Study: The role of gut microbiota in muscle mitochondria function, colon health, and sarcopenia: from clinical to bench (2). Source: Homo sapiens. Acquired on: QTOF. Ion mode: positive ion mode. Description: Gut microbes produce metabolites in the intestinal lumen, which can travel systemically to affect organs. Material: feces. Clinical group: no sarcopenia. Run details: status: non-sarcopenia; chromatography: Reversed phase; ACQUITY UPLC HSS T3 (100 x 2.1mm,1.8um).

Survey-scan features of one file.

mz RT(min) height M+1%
243.090 4.12 3.0e3 12
359.157 4.14 2.1e3 20
337.174 4.15 1.9e3 -
182.081 4.15 1.8e3 -
611.341 4.17 1.6e3 29
256.964 4.17 1.3e3 -
180.979 4.18 1.4e3 -
628.382 4.21 1.1e3 50
630.859 4.22 1.1e3 63
487.298 4.22 9.8e2 42
270.170 4.25 2.2e3 -
509.271 4.25 1.6e3 -
292.152 4.25 1.4e3 -
652.873 4.25 1.1e3 74
650.394 4.26 1.3e3 59
218.212 4.28 3.1e4 9
637.322 4.30 1.3e4 26
672.408 4.30 1.6e3 61
674.886 4.30 1.4e3 73
383.217 4.30 1.1e3 -
696.899 4.34 1.5e3 82
694.421 4.35 1.7e3 76
163.133 4.35 1.8e4 7
185.115 4.36 8.8e4 5
107.070 4.36 6.0e3 -
89.060 4.36 4.9e3 -
718.912 4.37 1.7e3 71
261.101 4.38 3.9e3 9
716.434 4.38 1.8e3 72
231.113 4.38 1.4e3 -
337.173 4.38 1.1e3 -
359.158 4.39 9.9e2 -
262.238 4.40 6.3e3 13
448.342 4.40 3.7e3 28
738.447 4.41 2.2e3 61
470.264 4.41 1.7e3 29
740.925 4.41 1.7e3 79
281.005 4.42 7.5e3 13
361.173 4.45 5.8e3 16
182.081 4.45 4.6e3 9
339.191 4.45 2.9e3 15
164.070 4.45 2.8e3 -
699.355 4.45 2.0e3 -
136.075 4.45 1.1e3 -
762.938 4.45 1.7e3 59
760.461 4.45 1.6e3 65
355.186 4.46 1.4e3 -
473.300 4.48 1.5e4 20
220.127 4.48 1.6e3 -
237.154 4.49 1.3e5 8
178.117 4.49 3.0e4 8
259.136 4.49 1.5e4 10
177.110 4.49 1.4e4 -
275.109 4.49 1.8e3 -
176.103 4.49 1.6e3 -
782.473 4.49 1.3e3 87
784.950 4.49 1.1e3 83
163.093 4.49 9.6e2 -
236.147 4.49 3.3e3 -
225.148 4.51 3.9e3 13
265.141 4.51 3.1e3 16
611.342 4.51 1.6e3 44
164.070 4.52 1.2e3 -
804.486 4.52 9.8e2 96
361.173 4.53 1.8e3 21
182.081 4.53 1.8e3 -
351.191 4.58 1.5e3 26
448.342 4.60 2.6e3 25
430.331 4.60 2.2e3 24
235.028 4.60 1.2e3 -
175.007 4.60 1.1e3 -
319.165 4.61 6.6e3 14
181.024 4.61 3.7e3 -
341.147 4.61 2.8e3 15
216.033 4.61 1.6e3 -
229.141 4.62 9.6e3 10
207.159 4.62 7.4e3 10
420.228 4.62 1.9e3 30
623.342 4.65 1.7e3 34
491.261 4.66 4.8e3 18
369.202 4.66 1.4e3 -
200.128 4.66 1.1e3 -
317.175 4.66 1.1e3 -
408.165 4.67 1.1e3 -
593.334 4.69 1.3e5 24
183.078 4.69 1.2e3 -
205.060 4.69 1.1e3 -
615.314 4.69 4.1e3 30
631.282 4.70 9.8e2 31
591.318 4.71 2.8e4 23
595.350 4.72 6.4e5 35
617.329 4.72 7.8e3 28
633.297 4.72 1.7e3 33
625.359 4.78 2.3e4 23
321.181 4.80 9.4e3 14
343.163 4.80 3.6e3 16
353.207 4.80 1.8e3 -
623.342 4.82 1.3e3 38
296.186 4.88 1.3e3 -
335.197 4.89 5.3e3 -
